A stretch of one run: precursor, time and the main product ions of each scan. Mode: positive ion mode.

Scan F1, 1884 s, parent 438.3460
[
421.3253 10
420.3559 40
403.3854 4
393.2480 100
392.1737 23
284.3072 6
]

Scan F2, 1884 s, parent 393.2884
[
393.2936 18
375.3719 100
305.2946 7
295.3183 16
219.1732 4
217.0179 4
155.0101 6
151.0272 14
150.0262 31
149.0229 31
128.1067 4
109.1008 4
95.0854 3
]

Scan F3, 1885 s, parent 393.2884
[
376.3177 9
375.3412 100
374.4400 9
349.2618 5
336.7448 9
281.1295 8
280.3241 6
277.2686 4
262.3111 3
239.1696 4
184.0266 3
179.1907 3
154.9809 13
150.9809 5
149.9497 5
148.9175 17
]

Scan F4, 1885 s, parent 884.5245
[
866.4838 3
797.5032 24
796.4485 5
701.4603 5
600.2263 4
508.2756 4
421.1953 4
341.3037 14
185.0764 5
184.0727 100
]

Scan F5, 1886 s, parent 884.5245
[
867.5751 6
866.5630 100
865.7443 13
848.6119 15
841.5542 5
825.4615 29
824.6249 6
797.5022 51
796.4749 11
786.4313 4
743.6229 4
739.4259 3
699.5909 15
681.5575 4
600.2896 7
508.3171 6
421.2128 4
]

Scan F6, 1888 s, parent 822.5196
[
804.4872 100
786.5858 23
779.6125 39
778.6638 6
764.4327 11
763.5289 81
761.5537 4
746.7085 6
743.6505 4
735.6514 5
724.6758 7
708.2878 4
699.6737 12
698.7622 8
681.4974 51
680.6558 4
663.6976 11
639.6621 4
616.6211 4
556.3373 10
554.2888 5
459.2932 5
433.4412 5
431.2206 11
341.2456 3
184.0536 22
]

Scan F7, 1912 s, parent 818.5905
[
775.4521 4
695.4836 5
677.4708 15
184.0727 100
]

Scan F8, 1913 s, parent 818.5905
[
818.5967 45
800.5460 100
782.6074 7
775.5359 27
759.5037 12
757.5713 4
739.6123 5
731.5146 7
720.6171 5
718.5701 5
695.6007 12
677.5286 18
633.5994 28
622.5728 4
534.2498 4
184.0711 6
]

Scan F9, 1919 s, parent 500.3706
[
483.4334 50
482.3792 36
474.5539 4
468.4984 5
465.2052 4
457.3577 8
455.9656 6
455.0853 100
444.3647 12
441.3174 10
439.7791 8
437.3913 14
424.2703 4
415.3202 20
414.4920 6
399.1354 36
397.0087 6
381.2352 4
374.0177 4
368.3520 4
353.3338 13
329.2933 5
325.1683 37
311.3725 5
290.1003 14
289.0829 19
269.3163 8
254.0797 9
]

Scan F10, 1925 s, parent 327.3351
[
310.3082 8
309.2591 23
282.1838 4
281.1416 39
268.0748 6
267.0066 9
255.1602 6
253.1274 7
250.9396 100
174.9908 7
]

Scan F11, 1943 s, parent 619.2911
[
589.2834 100
563.2584 75
533.2002 3
507.1715 19
473.3313 11
417.3008 10
361.2082 9
]

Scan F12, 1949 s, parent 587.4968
[
570.5618 90
569.4958 82
555.5200 10
554.5588 11
552.3619 13
543.2900 20
542.5324 21
529.3667 33
528.3655 15
527.2154 10
526.2543 14
524.5890 17
513.4476 11
510.4001 12
507.8289 15
503.3969 25
502.7732 14
502.0647 13
493.0869 11
490.5359 13
485.2874 9
459.2325 11
455.3641 10
447.3423 10
393.2769 100
355.0817 10
321.2719 11
303.0724 10
]

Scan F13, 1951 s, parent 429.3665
[
412.2761 3
359.0278 12
341.0165 8
208.9525 20
206.0728 4
149.0446 7
98.9841 100
]

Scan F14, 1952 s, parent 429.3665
[
412.3245 5
411.2826 4
340.9496 16
318.8706 100
297.2969 4
208.8599 11
]

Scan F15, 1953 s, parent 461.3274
[
445.2761 7
444.2932 100
443.3165 77
378.2410 27
360.2466 8
322.2866 37
208.0497 9
206.0547 4
]

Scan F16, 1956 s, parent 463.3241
[
447.3672 7
446.2665 98
445.3186 100
444.3269 15
380.2196 25
379.3099 5
362.3040 9
323.2855 8
322.2741 30
210.0258 6
207.9993 5
]

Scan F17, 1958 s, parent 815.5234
[
675.5174 4
633.4451 20
517.3846 4
466.2421 3
465.2328 3
341.3028 19
299.1967 6
185.0752 3
184.0728 100
]

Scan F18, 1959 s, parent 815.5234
[
798.6021 100
780.7041 9
773.5371 6
758.2924 3
757.4243 39
737.5397 5
732.0941 4
729.6281 5
718.6187 6
693.6344 4
676.4675 8
675.5475 24
631.6276 8
465.3621 6
183.9932 11
]

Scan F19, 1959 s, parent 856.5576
[
769.4706 22
715.5187 3
485.2010 6
465.2343 14
463.2166 6
341.3028 6
184.0727 100
124.9993 4
]

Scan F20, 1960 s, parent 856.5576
[
839.5500 11
838.5541 85
824.4691 3
820.6005 15
813.5513 11
798.6267 15
797.5052 11
784.5771 3
774.0891 3
771.5796 5
770.5450 5
769.5879 100
766.6277 3
765.4058 5
758.6611 4
742.4888 4
733.5066 3
715.4868 21
697.5209 3
671.6328 13
618.4919 4
616.3151 4
572.1828 7
541.2418 3
524.3285 3
482.3177 3
479.3159 3
184.0735 19
]

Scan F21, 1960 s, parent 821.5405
[
697.4985 3
680.4898 5
603.3210 8
385.1539 6
384.1514 10
185.0766 14
184.0728 100
]

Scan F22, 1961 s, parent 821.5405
[
804.6182 15
803.5864 100
793.5726 4
792.5035 4
785.5809 7
778.5215 35
777.3439 21
767.5372 4
763.4038 5
762.4532 19
734.6311 16
727.6487 5
723.6385 15
719.5255 4
699.4983 4
698.6124 14
697.7421 8
680.6294 38
610.3645 4
603.3496 77
602.3593 58
554.9384 6
541.9382 4
521.4901 5
385.1706 12
384.1480 23
185.0858 5
184.0429 39
]

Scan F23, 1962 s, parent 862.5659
[
819.4733 39
803.4489 6
801.4808 5
775.5197 100
739.5081 18
721.4976 84
703.4970 10
685.4777 6
679.4854 15
677.5456 13
655.5680 17
593.2673 8
539.7079 4
491.4969 5
491.2462 7
487.2275 5
486.2227 6
465.2318 4
412.0207 4
229.9852 4
220.1780 14
219.1729 28
207.9973 96
184.0726 79
164.1144 10
163.1111 38
120.9656 16
107.0488 18
]

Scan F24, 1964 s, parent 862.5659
[
845.5275 4
844.5996 44
826.4624 8
820.5563 5
819.5286 97
804.6365 4
803.5138 20
801.5597 10
777.3679 4
776.4441 4
775.5613 100
764.5848 10
739.5208 26
721.5352 29
677.5956 37
655.4750 9
649.4098 11
648.7001 9
593.2740 63
592.2363 43
578.1705 4
520.3427 5
510.3646 4
509.2786 3
499.2135 4
498.3220 8
207.8783 7
183.9898 4
]

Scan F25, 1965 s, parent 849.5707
[
819.6671 6
682.1591 5
429.1995 5
413.9188 5
350.1699 53
338.0175 6
305.9578 6
286.9911 13
265.8451 6
219.1735 100
185.0769 8
184.0725 85
126.1243 5
]

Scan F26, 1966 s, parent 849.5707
[
832.6940 7
831.5986 28
813.3680 5
806.4935 7
790.5056 5
787.1516 5
786.4490 100
785.4427 5
764.5839 4
762.4755 16
751.4122 9
730.6323 4
707.8641 3
674.3901 4
664.6010 13
568.2494 94
512.3297 7
483.5145 4
350.0600 55
219.1645 10
184.0053 7
]

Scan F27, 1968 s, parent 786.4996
[
769.6213 16
768.5459 100
758.7290 5
756.0492 6
755.1996 11
743.5209 22
730.5283 13
727.8660 23
714.5499 5
702.4855 5
696.5303 5
688.5015 8
686.4163 6
684.3755 5
670.5748 7
645.4495 44
601.6448 29
579.6198 6
578.6604 5
568.4279 40
567.2928 5
550.2661 5
548.2438 10
520.3425 5
504.3114 12
410.2871 5
239.0228 28
184.0667 14
]

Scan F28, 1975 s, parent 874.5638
[
856.5336 100
842.4943 6
831.5396 12
829.7272 8
816.3242 12
815.4069 18
814.5338 8
787.5686 21
776.6115 7
773.6411 6
760.4948 15
746.5260 18
741.4707 6
733.5507 12
704.8148 7
703.5348 7
698.4606 9
689.5842 60
688.5828 12
678.5465 31
660.4435 6
636.3253 7
592.2791 9
569.5360 9
524.4235 13
506.4886 11
286.9924 9
184.0781 13
]

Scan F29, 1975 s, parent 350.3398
[
350.3387 66
333.3141 59
315.3033 100
231.2099 15
217.1941 15
189.1631 26
177.1630 18
175.1474 24
163.1477 17
161.1320 33
151.1473 18
149.1320 28
147.1162 34
142.1220 17
137.1319 26
135.1162 33
133.1006 28
128.1065 26
123.1164 53
121.1007 28
119.0850 19
114.0909 26
111.1165 20
109.1008 62
107.0853 22
100.0755 15
97.1009 44
95.0853 70
]

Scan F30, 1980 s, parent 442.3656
[
425.2424 57
424.3909 100
411.0835 9
397.2426 37
396.3689 8
385.0657 10
383.1260 6
379.2762 27
369.2223 86
357.3638 7
356.7157 12
354.3774 7
353.2662 7
342.4130 13
338.2711 8
337.1439 15
313.0712 47
298.1418 7
285.2834 9
279.3492 6
270.9496 11
270.2468 7
269.1536 9
255.0847 7
249.1973 7
179.9348 9
174.0589 17
136.1024 8
]

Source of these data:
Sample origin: Mus musculus
MS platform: LTQ Orbitrap Velos
Study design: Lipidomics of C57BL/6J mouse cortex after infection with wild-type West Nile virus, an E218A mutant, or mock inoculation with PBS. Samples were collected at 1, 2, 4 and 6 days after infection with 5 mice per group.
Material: brain cortex
Method: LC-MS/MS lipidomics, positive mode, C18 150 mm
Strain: C57BL/6J
Treatment: wild-type West Nile virus
Extract: MPLEx chloroform/methanol, lipid phase
Time: 6 days
Study: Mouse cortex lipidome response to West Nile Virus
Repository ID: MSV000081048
